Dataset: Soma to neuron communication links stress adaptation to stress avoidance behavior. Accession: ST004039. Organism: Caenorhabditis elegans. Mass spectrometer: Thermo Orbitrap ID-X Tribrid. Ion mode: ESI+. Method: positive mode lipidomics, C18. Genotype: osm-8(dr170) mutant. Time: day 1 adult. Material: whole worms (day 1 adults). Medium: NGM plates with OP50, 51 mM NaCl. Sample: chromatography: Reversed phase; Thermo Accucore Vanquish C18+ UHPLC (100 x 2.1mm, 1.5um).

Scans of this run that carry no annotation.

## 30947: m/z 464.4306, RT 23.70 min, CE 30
- STRONG: 74.096
- MEDIUM: 88.112
- WEAK: 83.803, 90.460

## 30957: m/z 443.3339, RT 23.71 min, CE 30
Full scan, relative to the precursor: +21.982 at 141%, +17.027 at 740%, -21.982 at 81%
- STRONG: 443.335
- MEDIUM: 62.711, 63.717, 85.453, 91.024, 120.692, 298.638, 355.339

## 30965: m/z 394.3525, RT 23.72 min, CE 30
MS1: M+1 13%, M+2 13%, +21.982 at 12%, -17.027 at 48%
- STRONG: 88.112, 151.028, 304.077, 308.744

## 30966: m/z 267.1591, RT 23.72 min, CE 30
- STRONG: 64.157, 73.454, 180.984, 186.241

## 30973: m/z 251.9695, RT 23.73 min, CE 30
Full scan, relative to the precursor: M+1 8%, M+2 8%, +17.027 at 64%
- STRONG: 102.128
- MEDIUM: 76.064, 76.202, 92.316, 115.499, 157.591, 161.592

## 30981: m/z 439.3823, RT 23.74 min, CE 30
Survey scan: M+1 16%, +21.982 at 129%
- STRONG: 89.059, 124.022, 133.086, 306.763

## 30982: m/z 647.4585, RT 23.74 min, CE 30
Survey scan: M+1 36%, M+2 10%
- STRONG: 647.456
- MEDIUM: 69.005, 78.994, 119.095, 131.019, 492.490, 621.962

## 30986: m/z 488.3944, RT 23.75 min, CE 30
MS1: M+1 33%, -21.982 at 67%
- STRONG: 53.331, 54.200, 55.772, 93.128, 95.391

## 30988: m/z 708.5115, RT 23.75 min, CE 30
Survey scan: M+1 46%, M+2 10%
- STRONG: 495.266, 551.331, 607.389, 663.459
- MEDIUM: 134.892, 585.198

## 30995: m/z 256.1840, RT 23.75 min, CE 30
- STRONG: 194.010, 256.184
- MEDIUM: 133.059

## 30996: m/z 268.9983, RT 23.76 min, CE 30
- STRONG: 104.992
- MEDIUM: 50.043, 50.046, 55.966, 56.949, 72.878, 73.881, 85.065, 87.018, 90.889, 101.898, 106.061, 110.136, 114.986, 116.147, 129.871, 132.928, 142.940, 145.871, 159.973, 165.902, 170.132, 210.107, 231.202

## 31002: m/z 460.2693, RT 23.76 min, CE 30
- STRONG: 119.085, 159.065, 383.315
- MEDIUM: 160.865

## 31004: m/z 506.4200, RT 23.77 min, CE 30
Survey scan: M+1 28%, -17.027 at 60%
- STRONG: 66.081, 88.112, 91.028, 124.939, 388.438
- MEDIUM: 244.999

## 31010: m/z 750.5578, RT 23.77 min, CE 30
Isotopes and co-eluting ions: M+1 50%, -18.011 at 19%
- STRONG: 88.112
- WEAK: 161.883, 311.056, 329.113

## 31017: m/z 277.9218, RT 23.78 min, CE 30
- STRONG: 107.967, 146.154
- MEDIUM: 131.842, 153.044

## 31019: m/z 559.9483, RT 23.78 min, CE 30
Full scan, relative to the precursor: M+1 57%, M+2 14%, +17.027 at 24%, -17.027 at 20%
- STRONG: 543.906

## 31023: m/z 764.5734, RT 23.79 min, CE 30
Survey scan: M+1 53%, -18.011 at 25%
- STRONG: 102.127
- WEAK: 159.057, 169.826, 239.211, 488.229

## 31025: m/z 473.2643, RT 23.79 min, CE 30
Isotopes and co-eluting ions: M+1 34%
- STRONG: 59.060
- MEDIUM: 90.220, 102.429, 215.859, 308.422

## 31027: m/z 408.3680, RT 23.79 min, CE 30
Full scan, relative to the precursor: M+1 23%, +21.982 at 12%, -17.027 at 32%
- STRONG: 92.921, 98.966, 159.193, 302.731, 338.230

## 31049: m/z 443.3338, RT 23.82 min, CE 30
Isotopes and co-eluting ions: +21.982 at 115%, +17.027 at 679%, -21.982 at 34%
- STRONG: 443.337
- MEDIUM: 136.723, 178.801

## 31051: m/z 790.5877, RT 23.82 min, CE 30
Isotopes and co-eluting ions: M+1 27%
- STRONG: 89.060, 133.086, 140.978, 322.207, 552.302

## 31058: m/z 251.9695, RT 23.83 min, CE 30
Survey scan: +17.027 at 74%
- STRONG: 102.127
- MEDIUM: 81.787, 98.260, 120.718, 121.815

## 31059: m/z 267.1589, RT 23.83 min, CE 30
- STRONG: 54.987, 114.038, 141.839, 161.131

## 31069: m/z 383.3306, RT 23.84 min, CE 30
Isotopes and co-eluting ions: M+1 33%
- STRONG: 383.330
- MEDIUM: 57.049, 57.081, 157.627, 307.623

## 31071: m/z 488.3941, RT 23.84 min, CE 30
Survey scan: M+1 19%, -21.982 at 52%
- STRONG: 98.000, 155.178, 361.836

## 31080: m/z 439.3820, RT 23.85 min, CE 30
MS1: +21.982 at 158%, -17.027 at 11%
- STRONG: 63.980, 89.060, 293.249, 429.507

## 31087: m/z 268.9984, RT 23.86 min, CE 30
- STRONG: 104.992
- MEDIUM: 66.188, 68.917, 92.571, 94.162, 140.361

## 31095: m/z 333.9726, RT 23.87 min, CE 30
- STRONG: 73.980, 77.996, 104.992, 109.911, 132.007

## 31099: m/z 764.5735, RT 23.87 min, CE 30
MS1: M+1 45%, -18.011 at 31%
- STRONG: 102.128
- WEAK: 80.087, 150.931, 177.884

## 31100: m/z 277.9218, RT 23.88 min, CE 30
- STRONG: 107.967
- MEDIUM: 64.567, 99.220, 146.154, 171.435, 182.914

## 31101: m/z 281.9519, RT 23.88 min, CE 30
- STRONG: 104.992
- MEDIUM: 70.205, 70.319, 118.510, 135.660, 170.835, 252.183

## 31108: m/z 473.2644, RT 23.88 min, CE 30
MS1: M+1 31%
- STRONG: 59.060
- MEDIUM: 146.998, 180.977, 425.287

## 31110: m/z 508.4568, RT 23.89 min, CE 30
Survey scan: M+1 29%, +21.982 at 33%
- STRONG: 88.112, 102.127, 109.993, 118.123, 175.148, 212.765, 285.710, 443.206, 476.778

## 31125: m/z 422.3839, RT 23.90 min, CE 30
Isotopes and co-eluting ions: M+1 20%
- STRONG: 50.057, 58.675, 59.856, 75.515, 126.137

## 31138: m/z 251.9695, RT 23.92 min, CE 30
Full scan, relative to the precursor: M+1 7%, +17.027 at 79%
- STRONG: 102.128
- MEDIUM: 54.760, 98.381

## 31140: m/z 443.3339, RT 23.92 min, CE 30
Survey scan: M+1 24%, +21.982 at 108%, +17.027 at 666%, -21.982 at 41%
- STRONG: 443.333
- MEDIUM: 54.983, 139.051, 149.843, 175.159, 222.856

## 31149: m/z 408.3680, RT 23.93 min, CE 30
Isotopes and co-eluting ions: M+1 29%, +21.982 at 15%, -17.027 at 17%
- STRONG: 104.992, 116.019, 195.122, 205.123, 243.956, 293.826

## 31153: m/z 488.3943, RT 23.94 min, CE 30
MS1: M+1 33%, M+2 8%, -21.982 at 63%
- STRONG: 60.676, 101.673, 178.477, 269.491

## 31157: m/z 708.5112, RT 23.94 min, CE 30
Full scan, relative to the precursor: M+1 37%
- STRONG: 495.268, 551.331, 607.388, 689.582
- MEDIUM: 177.174, 497.392

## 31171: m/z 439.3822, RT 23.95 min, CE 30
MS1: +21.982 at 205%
- STRONG: 71.918, 96.752, 133.085, 184.733, 265.538
